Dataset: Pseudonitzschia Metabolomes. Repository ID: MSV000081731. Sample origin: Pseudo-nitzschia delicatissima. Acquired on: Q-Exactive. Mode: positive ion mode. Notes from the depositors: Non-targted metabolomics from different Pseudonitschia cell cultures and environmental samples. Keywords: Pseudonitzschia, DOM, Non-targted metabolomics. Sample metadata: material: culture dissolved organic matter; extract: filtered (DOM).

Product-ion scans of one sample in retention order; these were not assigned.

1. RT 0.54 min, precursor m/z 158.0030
**Tall (over 30%)** 97.0076, 106.9920, 125.0025
**Medium (5 to 30%)** 78.9972

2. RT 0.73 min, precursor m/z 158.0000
**Tall (over 30%)** 97.0077, 106.9921, 125.0026
**Medium (5 to 30%)** 78.9973, 84.9599

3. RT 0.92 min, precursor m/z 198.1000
**Tall (over 30%)** 138.0663, 139.0702
**Short (up to 5%)** 112.0588, 174.9848

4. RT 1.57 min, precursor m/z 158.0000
**Tall (over 30%)** 97.0077, 106.9920, 125.0026
**Medium (5 to 30%)** 78.9973, 112.0758

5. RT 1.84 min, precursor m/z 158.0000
**Tall (over 30%)** 97.0077, 106.9921, 125.0027
**Medium (5 to 30%)** 78.9973, 112.0758
**Short (up to 5%)** 116.0707

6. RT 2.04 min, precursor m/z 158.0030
**Tall (over 30%)** 97.0077, 106.9920, 125.0026
**Medium (5 to 30%)** 78.9972

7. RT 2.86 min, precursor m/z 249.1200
**Tall (over 30%)** 231.1132, 249.1238
**Medium (5 to 30%)** 203.1190, 216.0898

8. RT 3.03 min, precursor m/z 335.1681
**Tall (over 30%)** 303.1414, 317.1573, 335.1667
**Short (up to 5%)** 317.1160

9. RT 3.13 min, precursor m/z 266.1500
**Tall (over 30%)** 266.1512
**Medium (5 to 30%)** 206.1307, 234.1254, 248.1310
**Short (up to 5%)** 122.0718, 123.0801, 124.0833, 163.0747, 164.0777, 174.1027, 189.1028, 192.1145, 202.1000, 204.1087, 219.1021, 220.0963, 221.0955, 222.1250, 234.1485, 238.1216, 248.0934, 251.1277

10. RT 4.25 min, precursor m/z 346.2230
**Tall (over 30%)** 102.0551, 346.2253
**Medium (5 to 30%)** 120.0657, 328.2134
**Short (up to 5%)** 81.0702, 107.0861, 119.0858, 145.1017, 147.1172, 311.1136

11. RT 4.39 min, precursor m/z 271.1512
**Tall (over 30%)** 165.0886
**Medium (5 to 30%)** 195.0991, 271.1515

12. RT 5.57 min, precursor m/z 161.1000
**Tall (over 30%)** 133.0649, 161.0963
**Medium (5 to 30%)** 119.0857, 136.0464, 138.0343
**Short (up to 5%)** 91.0544, 105.0700

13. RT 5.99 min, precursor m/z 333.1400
**Tall (over 30%)** 241.0977, 255.1132, 283.1074, 301.1182
**Medium (5 to 30%)** 227.1183, 240.0901, 287.1641, 315.1590
**Short (up to 5%)** 241.1207, 297.1486

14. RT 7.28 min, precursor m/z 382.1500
**Tall (over 30%)** 182.0496, 250.1122, 382.1544
**Medium (5 to 30%)** 91.0543, 194.0497

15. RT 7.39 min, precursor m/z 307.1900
**Tall (over 30%)** 307.1881
**Medium (5 to 30%)** 105.0700, 107.0856, 109.0648, 117.0549, 121.1014, 123.0806, 151.0756, 159.1172, 207.1382, 243.1390, 243.1750, 247.1334, 289.1791
**Short (up to 5%)** 95.0861, 119.0856, 173.1326, 189.1274, 201.1278, 229.1220, 261.1478, 289.1437

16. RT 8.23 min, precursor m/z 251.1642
**Tall (over 30%)** 193.1225, 251.1625
**Medium (5 to 30%)** 95.0855, 99.0443, 105.0700, 109.1013, 121.1011, 123.0805, 133.1009, 145.1012, 147.1170, 163.1118, 165.1269, 173.1324, 175.1119, 191.1064, 191.1428, 205.1227, 205.1592, 215.1434, 233.1181, 233.1537

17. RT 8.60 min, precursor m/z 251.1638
**Tall (over 30%)** 105.0699, 107.0856, 109.1013, 121.1012, 131.0856, 133.1013, 147.1170, 173.1327, 175.1118, 191.1432, 233.1539
**Medium (5 to 30%)** 81.0700, 93.0700, 95.0491, 95.0856, 119.0858, 123.0805, 123.1169, 135.0805, 145.1014, 157.1013, 215.1433

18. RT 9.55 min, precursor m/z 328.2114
**Tall (over 30%)** 156.0657, 212.1284, 254.1389
**Medium (5 to 30%)** 84.0446, 114.0551, 180.0661, 199.0607, 200.1285, 209.1173, 255.1217, 311.1850

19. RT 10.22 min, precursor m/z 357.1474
**Tall (over 30%)** 296.2944, 357.1482
**Medium (5 to 30%)** 95.0856, 139.0753, 181.0862
**Short (up to 5%)** 93.0697, 121.1017, 339.2319

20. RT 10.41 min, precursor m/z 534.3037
**Tall (over 30%)** 534.3000
**Medium (5 to 30%)** 302.1357, 362.1581, 414.2610, 422.1798, 474.2833
**Short (up to 5%)** 207.1370, 216.1369, 234.1466, 262.1418, 280.1516, 334.2098, 357.1445

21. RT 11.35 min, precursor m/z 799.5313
**Tall (over 30%)** 283.2631, 284.2665, 314.1742, 332.1855, 360.1815, 378.1919
**Medium (5 to 30%)** 89.0596, 268.1697, 269.1545, 286.1799, 296.1649, 305.1737, 324.1593, 333.1703, 342.1713, 396.2017, 406.1863, 420.2026, 434.2542, 452.2634, 494.2745, 550.3359

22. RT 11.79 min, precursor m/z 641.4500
**Tall (over 30%)** 477.3192, 641.4416
**Medium (5 to 30%)** 171.0654, 205.1703, 271.1800, 317.1864, 335.1967, 365.1940, 417.2979
**Short (up to 5%)** 153.0550, 305.1722

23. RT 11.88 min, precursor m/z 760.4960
**Tall (over 30%)** 283.1176, 760.4969
**Medium (5 to 30%)** 158.9640, 216.9235, 219.1012, 226.9526, 237.1104, 293.1723, 316.1557, 320.1491, 700.4807
**Short (up to 5%)** 90.9770, 247.0981, 265.1072, 288.1586, 298.1460, 325.1273, 338.1617, 344.1860, 362.1588, 588.3492, 648.4603

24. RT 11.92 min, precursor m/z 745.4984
**Tall (over 30%)** 685.4790, 745.5053
**Medium (5 to 30%)** 249.1604, 277.1549, 295.1651, 305.1497, 355.1866, 379.2228, 491.3490, 521.3102, 551.3727, 625.4554, 633.4330, 663.4953
**Short (up to 5%)** 179.8392, 179.9649, 343.2154, 409.1823, 543.9391, 573.3538

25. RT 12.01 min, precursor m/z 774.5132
**Tall (over 30%)** 774.5139
**Medium (5 to 30%)** 260.1645, 270.1490, 288.1593, 306.1696, 316.1545, 334.1654, 602.3687, 714.4928
**Short (up to 5%)** 233.1542, 242.1541, 243.1386, 261.1491, 352.1758, 400.2462, 430.2208, 490.2410, 519.2947, 542.3467, 654.4716, 658.4315, 662.3881

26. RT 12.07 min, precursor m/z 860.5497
**Tall (over 30%)** 860.5513
**Medium (5 to 30%)** 268.1707, 296.1641, 314.1753, 332.1856, 342.1707, 360.1803, 378.1917, 800.5314
**Short (up to 5%)** 197.1306, 217.2643, 226.9526, 270.1844, 286.1818, 385.1803, 420.2047, 621.8421, 628.3847, 740.5067

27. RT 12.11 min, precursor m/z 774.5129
**Tall (over 30%)** 774.5134
**Medium (5 to 30%)** 242.1540, 260.1640, 270.1488, 288.1590, 306.1699, 316.1544, 334.1649, 352.1757, 542.3454, 602.3661, 654.4707, 714.4922
**Short (up to 5%)** 131.0490, 215.1432, 226.1228, 243.1381, 244.1700, 261.1483, 298.1434, 430.2210, 486.2835

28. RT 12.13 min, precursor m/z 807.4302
**Tall (over 30%)** 807.4286
**Medium (5 to 30%)** 270.9857, 329.0276, 555.2218, 579.2216
**Short (up to 5%)** 198.9648, 273.1801, 286.9803, 288.9975, 297.1801

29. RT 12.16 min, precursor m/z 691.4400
**Tall (over 30%)** 251.0918, 269.1021, 691.4316
**Medium (5 to 30%)** 187.0757, 189.0910, 205.0863, 223.0972, 233.0808, 519.2919, 631.4152
**Short (up to 5%)** 159.0798, 161.0953, 177.0906, 215.0690, 325.1634, 347.1437, 407.1668, 459.2668, 571.3926, 579.3056, 579.3860

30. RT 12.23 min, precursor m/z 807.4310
**Tall (over 30%)** 807.4307
**Medium (5 to 30%)** 270.9863, 329.0276, 555.2219, 579.2216
**Short (up to 5%)** 198.9656, 273.1794, 286.9820, 288.9970, 297.1790

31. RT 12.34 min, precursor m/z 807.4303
**Tall (over 30%)** 807.4241
**Medium (5 to 30%)** 270.9856, 329.0275, 555.2224, 579.2223
**Short (up to 5%)** 198.9640, 273.1790, 286.9795, 288.9954, 297.1803, 603.4456, 727.0338

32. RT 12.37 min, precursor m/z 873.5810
**Tall (over 30%)** 813.5598, 873.5816
**Medium (5 to 30%)** 303.1698, 321.1813, 349.1751, 377.2451, 619.4289, 753.5425, 791.5776
**Short (up to 5%)** 257.1647, 285.1602, 286.1440, 304.1535, 314.1391, 331.1638, 332.1485, 405.2375, 423.2490, 433.3059, 507.3104, 517.3633, 535.3767

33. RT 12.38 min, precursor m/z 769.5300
**Tall (over 30%)** 303.2070, 345.2179, 388.2464, 769.5346
**Medium (5 to 30%)** 194.1180, 317.1862, 332.1834, 389.2055, 401.2784, 421.2565
**Short (up to 5%)** 176.1079, 519.3687

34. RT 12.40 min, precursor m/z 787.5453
**Tall (over 30%)** 727.5256, 787.5449
**Medium (5 to 30%)** 226.9526, 259.1458, 277.1548, 305.1493, 615.3937, 705.5439
**Short (up to 5%)** 158.9646, 193.1342, 243.9405, 306.1323, 323.1604, 559.4330, 561.4418, 593.4184

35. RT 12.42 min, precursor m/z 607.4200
**Tall (over 30%)** 607.4181
**Medium (5 to 30%)** 322.1643, 323.1683, 495.2932
**Short (up to 5%)** 148.0752, 181.0866, 209.0811, 227.0919, 259.1511, 273.8449, 276.1585, 277.1620, 304.1543, 305.1569, 383.1695, 434.2906, 435.2905, 471.2351, 544.8741, 547.4045, 602.7444

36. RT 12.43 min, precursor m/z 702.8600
**Tall (over 30%)** 90.9767, 158.9643, 226.9519
**Medium (5 to 30%)** 294.9385, 362.9263
**Short (up to 5%)** 430.9128

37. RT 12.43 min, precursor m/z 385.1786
**Tall (over 30%)** 385.1789
**Medium (5 to 30%)** 324.3250
**Short (up to 5%)** 80.1117, 347.9306

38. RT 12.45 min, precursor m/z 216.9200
**Tall (over 30%)** 80.9481
**Medium (5 to 30%)** 90.9768

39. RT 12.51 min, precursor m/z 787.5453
**Tall (over 30%)** 787.5461
**Medium (5 to 30%)** 226.9525, 277.1556, 361.2133, 705.5434, 727.5233
**Short (up to 5%)** 193.1339, 231.1483, 250.1429, 259.1445, 278.1382, 305.1502, 323.1595, 351.2273, 407.2922, 461.2264, 462.2108, 485.3357, 545.3588, 559.4349, 615.3958, 675.4213

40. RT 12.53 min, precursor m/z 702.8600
**Tall (over 30%)** 90.9767, 158.9643, 226.9519
**Medium (5 to 30%)** 294.9394, 362.9265
**Short (up to 5%)** 430.9149

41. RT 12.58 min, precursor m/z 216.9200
**Tall (over 30%)** 80.9481
**Medium (5 to 30%)** 90.9768

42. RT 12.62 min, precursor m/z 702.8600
**Tall (over 30%)** 90.9767, 158.9643, 226.9518
**Medium (5 to 30%)** 362.9262
**Short (up to 5%)** 294.9395, 430.9135

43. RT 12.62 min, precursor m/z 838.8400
**Tall (over 30%)** 90.9767, 158.9643, 226.9518
**Medium (5 to 30%)** 362.9266, 430.9144
**Short (up to 5%)** 294.9396

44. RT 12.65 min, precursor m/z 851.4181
**Tall (over 30%)** 555.2220, 783.4315
**Medium (5 to 30%)** 270.9861, 329.0284
**Short (up to 5%)** 273.1798

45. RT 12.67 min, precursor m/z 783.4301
**Tall (over 30%)** 555.2217, 783.4312
**Medium (5 to 30%)** 270.9857, 273.1802, 329.0280
**Short (up to 5%)** 198.9657, 288.9968

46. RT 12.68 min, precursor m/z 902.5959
**Tall (over 30%)** 902.5972
**Medium (5 to 30%)** 226.9529, 296.1647, 314.1738, 324.1600, 342.1716, 370.1669, 388.1767, 670.4264, 842.5812
**Short (up to 5%)** 90.9768, 158.9631, 268.1697, 275.0518, 332.1876, 360.1793, 406.1858, 477.3160, 519.9177, 558.3051, 564.3695, 618.6354

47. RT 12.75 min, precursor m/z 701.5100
**Tall (over 30%)** 701.5083
**Medium (5 to 30%)** 375.1903, 376.1735, 459.3191, 589.3826
**Short (up to 5%)** 301.1145, 302.1726, 320.1828, 347.1951, 348.1794, 431.2531, 460.3038, 477.2617, 487.3175, 488.2978

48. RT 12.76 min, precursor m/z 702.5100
**Tall (over 30%)** 158.9643, 226.9519, 702.5128
**Medium (5 to 30%)** 90.9767, 362.9273, 459.3215, 460.3219, 590.3875
**Short (up to 5%)** 294.9394, 375.1894, 430.9137, 488.3144

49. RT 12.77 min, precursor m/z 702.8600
**Tall (over 30%)** 90.9768, 158.9642, 226.9519
**Medium (5 to 30%)** 362.9271
**Short (up to 5%)** 294.9391, 430.9143, 460.3214, 590.3935

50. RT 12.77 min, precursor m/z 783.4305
**Tall (over 30%)** 555.2218, 783.4313
**Medium (5 to 30%)** 270.9859, 273.1798, 329.0278
**Short (up to 5%)** 198.9648, 288.9969

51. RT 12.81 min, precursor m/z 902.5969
**Tall (over 30%)** 902.5986
**Medium (5 to 30%)** 296.1640, 314.1743, 324.1600, 342.1710, 360.1805, 370.1664, 406.1886, 670.4287, 730.4489, 842.5655
**Short (up to 5%)** 268.1695, 287.1656, 297.9537, 309.1314, 332.1848, 388.1765, 558.3060, 614.3602, 685.1357, 757.6211, 782.5502

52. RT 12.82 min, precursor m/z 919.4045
**Tall (over 30%)** 555.2215, 783.4313
**Medium (5 to 30%)** 148.9258, 270.9867, 273.1798, 329.0275, 345.0235

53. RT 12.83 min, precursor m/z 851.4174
**Tall (over 30%)** 555.2217, 783.4316
**Medium (5 to 30%)** 270.9860, 329.0273
**Short (up to 5%)** 273.1804

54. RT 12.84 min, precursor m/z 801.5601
**Tall (over 30%)** 741.5404, 801.5609
**Medium (5 to 30%)** 305.1498
**Short (up to 5%)** 187.0435, 259.1433, 277.1543, 350.1978, 417.2745, 537.3990, 629.4137

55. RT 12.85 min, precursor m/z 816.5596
**Tall (over 30%)** 816.5616
**Medium (5 to 30%)** 237.1126, 265.1081, 272.1636, 283.1176, 532.2900, 644.4152, 756.5438
**Short (up to 5%)** 198.7717, 243.1385, 244.1678, 270.1487, 274.1469, 288.1595, 316.1531, 362.1591, 380.1673, 477.0864, 549.1459, 638.2941, 700.4768, 704.4364

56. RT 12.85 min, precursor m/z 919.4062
**Tall (over 30%)** 555.2215, 783.4313
**Medium (5 to 30%)** 148.9257, 270.9851, 273.1800, 329.0268, 345.0236

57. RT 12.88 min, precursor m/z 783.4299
**Tall (over 30%)** 555.2217, 783.4312
**Medium (5 to 30%)** 270.9858, 273.1801, 329.0278
**Short (up to 5%)** 288.9962

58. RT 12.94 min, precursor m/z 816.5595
**Tall (over 30%)** 293.1720, 816.5610
**Medium (5 to 30%)** 270.1500, 283.1177, 316.1559, 338.1613, 362.1619, 391.2830, 644.4134, 756.5379
**Short (up to 5%)** 237.1137, 242.1538, 244.1704, 265.1079, 272.1655, 288.1600, 290.1752, 298.1432, 302.1389, 433.2574, 532.2895, 704.4323

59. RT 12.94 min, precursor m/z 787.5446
**Tall (over 30%)** 561.4509, 727.5235, 787.5516
**Medium (5 to 30%)** 193.1333, 277.1549, 305.1506, 615.3962, 705.5364
**Short (up to 5%)** 96.9011, 158.9645, 243.9409, 250.1417, 259.1451, 260.1281, 295.1659, 306.1352, 323.1616, 351.2256, 361.2129, 463.3556, 513.9610, 638.7218

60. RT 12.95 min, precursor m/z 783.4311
**Tall (over 30%)** 555.2218, 783.4313
**Medium (5 to 30%)** 270.9859, 273.1800, 329.0277
**Short (up to 5%)** 288.9962

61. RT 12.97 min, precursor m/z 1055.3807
**Tall (over 30%)** 91.0574, 239.0950, 299.0616, 555.2220, 783.4307
**Medium (5 to 30%)** 148.9255, 167.0557, 225.0435, 232.9469, 270.9860, 285.0101, 300.0621, 329.0291, 345.0232, 355.0693, 356.0721, 359.0278
**Short (up to 5%)** 221.0836, 226.0445, 447.3493

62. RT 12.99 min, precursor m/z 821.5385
**Tall (over 30%)** 283.1177, 821.5411
**Medium (5 to 30%)** 201.0911, 219.1018, 237.1124, 247.0968, 265.1073, 761.5178
**Short (up to 5%)** 152.9188, 159.0800, 173.0966, 177.0914, 191.1074, 203.1073, 221.1178, 314.2236, 361.3058, 423.5047, 477.2491, 649.3908, 701.4905, 780.0912

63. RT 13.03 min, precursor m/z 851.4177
**Tall (over 30%)** 555.2217, 783.4312
**Medium (5 to 30%)** 270.9860, 329.0276
**Short (up to 5%)** 273.1797
